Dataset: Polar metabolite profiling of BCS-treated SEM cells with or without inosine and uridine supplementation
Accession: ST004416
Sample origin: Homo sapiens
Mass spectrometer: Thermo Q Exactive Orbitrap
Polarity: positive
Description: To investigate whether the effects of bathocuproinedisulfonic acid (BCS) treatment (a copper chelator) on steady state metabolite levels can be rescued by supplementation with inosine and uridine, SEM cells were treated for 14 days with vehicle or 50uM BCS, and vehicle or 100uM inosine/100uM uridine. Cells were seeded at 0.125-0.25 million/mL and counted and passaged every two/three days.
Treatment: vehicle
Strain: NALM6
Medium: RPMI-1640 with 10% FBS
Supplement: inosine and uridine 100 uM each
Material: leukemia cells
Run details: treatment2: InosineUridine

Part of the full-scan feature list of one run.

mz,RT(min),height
836.913,6.08,1.4e6
88.112,6.10,1.3e6
116.067,6.10,1.0e6
120.065,6.12,1.3e7
117.074,6.12,8.8e6
130.123,6.14,4.6e6
165.051,6.14,1.4e6
275.087,6.22,4.0e6
282.083,6.22,3.3e6
257.076,6.22,2.1e6
176.128,6.22,1.7e6
303.082,6.22,1.1e6
390.119,6.24,1.3e6
185.092,6.25,2.0e6
130.050,6.25,1.5e6
139.050,6.27,3.1e6
136.076,6.27,2.5e6
170.092,6.29,1.6e6
382.134,6.33,5.8e6
165.055,6.33,3.6e6
217.082,6.33,2.4e6
146.117,6.33,1.6e6
442.099,6.33,1.5e6
322.076,6.33,1.4e6
321.129,6.33,1.3e6
279.071,6.33,1.1e6
173.056,6.33,1.1e6
120.065,6.35,2.1e7
378.139,6.35,1.4e7
115.039,6.35,5.2e6
174.085,6.35,4.3e6
136.076,6.35,4.0e6
145.100,6.35,3.8e6
444.149,6.35,2.1e6
123.044,6.35,1.2e6
188.101,6.35,1.2e6
384.152,6.35,1.0e6
263.076,6.37,1.0e8
245.065,6.37,3.1e7
192.108,6.37,2.0e7
182.081,6.37,1.4e7
454.177,6.37,2.9e6
128.071,6.37,1.9e6
227.055,6.37,1.5e6
197.044,6.37,1.4e6
191.105,6.37,1.4e6
285.058,6.39,3.9e6
162.112,6.41,8.6e6
327.103,6.43,1.9e6
261.060,6.43,1.8e6
225.072,6.45,6.6e6
190.035,6.45,6.4e6
144.029,6.45,1.7e6
189.087,6.45,1.5e6
208.045,6.47,4.3e6
230.027,6.50,4.1e6
289.055,6.52,1.0e6
124.087,6.54,2.1e6
307.065,6.58,3.5e6
173.092,6.58,1.3e6
249.108,6.58,1.1e6
166.053,6.60,2.1e6
175.108,6.64,2.8e6
74.096,6.66,2.7e6
232.081,6.66,1.7e6
166.053,6.72,4.1e6
172.067,6.74,1.7e6
247.092,6.77,2.0e6
235.092,6.81,3.3e6
269.039,6.85,1.3e6
203.103,6.85,1.0e6
247.057,6.87,5.9e6
203.066,6.87,5.1e6
185.056,6.89,1.7e6
104.071,6.91,2.1e6
252.107,6.91,1.6e6
118.086,6.93,7.1e6
120.065,6.95,1.5e7
323.012,6.95,7.3e6
319.005,6.95,1.9e6
171.113,6.95,1.1e6
122.081,6.97,1.0e7
294.081,6.97,1.4e6
84.044,6.97,1.1e6
192.050,7.02,7.1e7
250.092,7.02,3.1e6
247.140,7.06,1.5e6
205.068,7.16,1.1e6
202.035,7.16,1.1e6
257.077,7.18,1.8e6
130.159,7.22,2.5e6
214.032,7.22,1.0e6
165.087,7.24,2.0e6
232.043,7.24,1.9e6
124.999,7.27,1.2e6
219.097,7.31,2.3e6
104.107,7.35,1.1e7
258.221,7.39,1.7e6
258.000,7.41,1.7e6
120.065,7.43,1.1e7
441.162,7.45,2.0e7
362.083,7.45,3.1e6
284.106,7.45,2.5e6
104.107,7.47,1.2e7
118.086,7.47,8.8e6
310.112,7.47,1.0e6
280.091,7.49,4.5e6
258.132,7.49,1.2e6
132.060,7.50,1.0e6
411.120,7.52,2.2e6
132.086,7.52,1.9e6
257.995,7.52,1.5e6
515.213,7.52,1.3e6
666.131,7.52,1.2e6
412.116,7.54,8.8e6
132.116,7.54,2.6e6
389.179,7.54,2.0e6
258.136,7.54,1.0e6
258.095,7.56,5.8e6
262.103,7.56,1.2e6
98.984,7.58,1.6e6
86.096,7.58,1.5e6
258.109,7.60,9.8e8
132.076,7.60,6.1e8
133.080,7.60,2.7e7
104.107,7.60,8.6e6
130.159,7.60,3.6e6
259.107,7.60,3.4e6
83.060,7.60,1.1e6
132.066,7.62,2.1e8
133.074,7.62,7.0e6
125.000,7.62,5.3e6
122.096,7.62,1.9e6
114.055,7.62,1.8e6
442.127,7.62,1.8e6
114.066,7.62,1.5e6
71.073,7.62,1.2e6
711.068,7.64,7.0e6
86.060,7.64,5.7e6
102.055,7.64,5.7e6
184.073,7.64,4.3e6
709.071,7.64,3.7e6
233.077,7.64,3.0e6
258.128,7.64,2.6e6
444.056,7.64,2.4e6
258.216,7.64,2.0e6
501.053,7.64,1.9e6
393.049,7.64,1.5e6
296.131,7.64,1.1e6
713.065,7.66,7.5e6
258.098,7.66,5.0e6
717.059,7.66,3.7e6
446.053,7.66,3.2e6
448.050,7.66,2.2e6
432.143,7.66,2.1e6
132.086,7.66,2.0e6
336.052,7.66,1.9e6
132.061,7.66,1.8e6
497.059,7.66,1.7e6
258.087,7.66,1.5e6
719.056,7.66,1.5e6
391.052,7.66,1.3e6
285.046,7.66,1.2e6
261.117,7.66,1.0e6
107.065,7.66,1.0e6
120.065,7.68,1.8e7
338.049,7.68,4.3e6
340.046,7.68,3.4e6
499.056,7.68,2.4e6
74.060,7.68,1.7e6
179.040,7.68,1.4e6
307.065,7.68,1.4e6
177.043,7.68,1.3e6
98.984,7.68,1.2e6
707.074,7.68,1.0e6
503.051,7.68,1.0e6
203.066,7.70,1.6e7
174.040,7.70,9.2e6
125.076,7.70,7.5e6
102.055,7.70,6.2e6
185.056,7.70,2.8e6
342.044,7.70,1.5e6
442.059,7.70,1.3e6
319.063,7.70,1.3e6
189.037,7.70,1.2e6
386.128,7.70,1.0e6
129.066,7.71,8.0e6
338.341,7.71,2.9e6
210.061,7.71,2.3e6
410.073,7.71,2.1e6
209.077,7.71,1.3e6
90.055,7.73,5.8e7
170.058,7.73,2.3e7
212.095,7.73,1.7e7
348.070,7.73,9.4e6
94.062,7.73,3.5e6
281.097,7.73,2.5e6
232.042,7.73,2.1e6
249.108,7.75,2.4e6
90.055,7.77,5.4e7
100.112,7.77,2.3e6
146.092,7.85,1.7e6
136.062,7.85,1.6e6
141.999,7.87,1.2e6
110.027,7.91,5.7e6
664.116,7.93,1.3e7
332.561,7.93,3.1e6
84.044,7.95,6.8e6
123.055,7.95,1.9e6
437.092,7.96,1.4e6
461.358,7.96,1.0e6
130.045,8.00,1.5e6
130.011,8.00,1.0e6
130.050,8.04,2.2e8
147.076,8.04,2.1e8
131.053,8.04,1.3e7
171.076,8.04,5.7e6
101.071,8.04,3.5e6
148.073,8.04,2.1e6
773.075,8.06,1.4e6
361.182,8.08,1.9e6
92.016,8.08,1.1e6
110.027,8.10,1.6e7
102.055,8.10,3.8e6
501.066,8.10,1.7e6
147.084,8.10,1.1e6
376.051,8.10,1.1e6
126.022,8.12,1.2e8
251.036,8.12,7.6e6
626.079,8.12,1.2e6
167.048,8.14,2.6e6
127.021,8.14,1.0e6
104.071,8.16,2.0e6
148.004,8.16,1.6e6
144.982,8.16,1.3e6
108.011,8.16,1.1e6
210.061,8.17,1.7e6
266.087,8.17,1.1e6
336.089,8.19,4.4e6
178.043,8.19,1.7e6
129.018,8.23,3.6e6
177.039,8.25,2.5e7
141.018,8.25,6.0e6
133.061,8.27,4.8e7
148.060,8.27,1.7e7
333.086,8.27,1.6e7
233.077,8.27,9.3e6
194.066,8.27,2.9e6
191.066,8.27,2.6e6
276.071,8.27,1.8e6
293.097,8.29,1.3e6
166.071,8.29,1.0e6
361.056,8.31,1.0e7
378.083,8.31,3.8e6
347.071,8.31,2.3e6
232.042,8.31,1.4e6
383.038,8.33,6.3e6
263.087,8.33,6.1e6
104.071,8.33,4.4e6
199.021,8.33,3.6e6
360.060,8.33,2.8e6
95.013,8.33,2.5e6
257.076,8.33,1.7e6
382.042,8.33,1.5e6
329.061,8.33,1.3e6
116.034,8.35,3.2e6
368.082,8.35,2.4e6
394.078,8.35,1.3e6
133.061,8.37,7.3e7
87.055,8.37,5.9e6
393.102,8.37,1.2e6
493.110,8.37,1.1e6
294.081,8.39,1.8e6
125.000,8.40,3.0e6
184.009,8.40,1.5e6
156.042,8.40,1.1e6
104.070,8.42,3.5e6
84.044,8.44,2.4e7
184.084,8.44,1.7e6
130.045,8.44,1.2e6
148.054,8.46,2.8e6
184.080,8.46,2.6e6
125.000,8.48,3.3e6
76.039,8.48,2.6e6
131.034,8.48,1.8e6
508.110,8.48,1.7e6
130.045,8.48,1.2e6
375.040,8.48,1.0e6
184.073,8.50,6.2e8
148.060,8.50,4.3e8
84.044,8.50,2.8e7
149.064,8.50,2.6e7
102.055,8.50,2.3e7
154.074,8.50,1.4e7
136.064,8.50,4.5e6
98.984,8.50,1.6e6
219.097,8.50,1.2e6
367.139,8.52,9.4e6
206.055,8.54,2.8e6
185.071,8.54,2.2e6
148.052,8.54,1.3e6
76.039,8.56,4.1e6
216.063,8.58,1.3e7
118.061,8.60,3.1e6
90.055,8.60,2.4e6
110.057,8.60,2.3e6
184.006,8.60,1.8e6
198.053,8.60,1.1e6
106.050,8.61,4.8e6
399.144,8.63,5.0e6
118.086,8.67,4.9e6
688.134,8.69,2.0e6
184.139,8.69,1.5e6
505.069,8.71,7.6e7
508.073,8.71,2.2e7
159.076,8.71,4.8e6
306.075,8.71,2.6e6
176.103,8.73,4.6e6
88.039,8.73,1.1e6
263.087,8.75,8.0e6
180.087,8.75,2.7e6
162.076,8.77,9.1e6
134.045,8.77,4.7e6
527.051,8.77,1.4e6
139.055,8.79,2.3e6
98.984,8.79,1.5e6
173.021,8.81,2.9e6
477.081,8.81,2.3e6
315.079,8.81,1.1e6
410.073,8.84,2.1e6
102.055,8.86,4.2e6
437.092,8.86,1.2e6
250.092,8.88,2.5e6
321.092,8.88,1.4e6
419.081,8.90,1.9e6
459.073,8.90,1.6e6
133.061,8.92,2.1e6
262.050,8.94,5.7e6
130.159,8.98,2.1e6
245.113,9.00,2.5e6
212.043,9.02,4.4e6
428.036,9.02,3.3e6
320.108,9.06,1.1e6
269.099,9.06,1.1e6
608.089,9.07,1.1e7
630.070,9.09,1.3e6
102.055,9.11,3.0e6
130.159,9.11,2.5e6
204.087,9.13,8.1e6
138.055,9.13,3.4e6
186.076,9.15,4.6e6
144.065,9.15,1.6e6
788.614,9.15,1.2e6
320.061,9.17,1.6e6
166.071,9.19,6.8e7
293.097,9.27,2.6e7
275.087,9.27,3.2e6
130.159,9.27,2.7e6
319.077,9.27,1.5e6
102.055,9.29,3.5e6
231.097,9.29,2.7e6
360.113,9.29,2.2e6
137.046,9.30,1.1e6
192.050,9.32,1.2e7
174.040,9.32,4.0e6
120.065,9.32,3.3e6
365.068,9.32,3.2e6
338.341,9.32,2.7e6
131.034,9.32,1.3e6
228.071,9.32,1.3e6
210.061,9.34,1.3e7
233.027,9.34,8.4e6
224.076,9.34,2.5e6
349.054,9.34,1.9e6
133.061,9.34,1.6e6
142.026,9.34,1.0e6
248.076,9.38,1.8e6
165.087,9.40,6.8e6
102.055,9.40,3.6e6
402.087,9.40,3.2e6
296.097,9.40,2.4e6
278.087,9.40,2.3e6
321.092,9.40,2.1e6
322.076,9.40,2.0e6
384.077,9.40,2.0e6
230.066,9.40,1.9e6
407.042,9.40,1.5e6
365.082,9.40,1.2e6
251.087,9.40,1.1e6
112.039,9.40,1.1e6
428.083,9.40,1.1e6
366.066,9.40,1.1e6
257.076,9.40,1.0e6
340.087,9.40,1.0e6
291.082,9.42,1.0e6
226.056,9.44,1.4e6
231.011,9.50,7.1e6
363.053,9.50,1.1e6
263.123,9.54,2.3e6
226.180,9.59,1.7e6
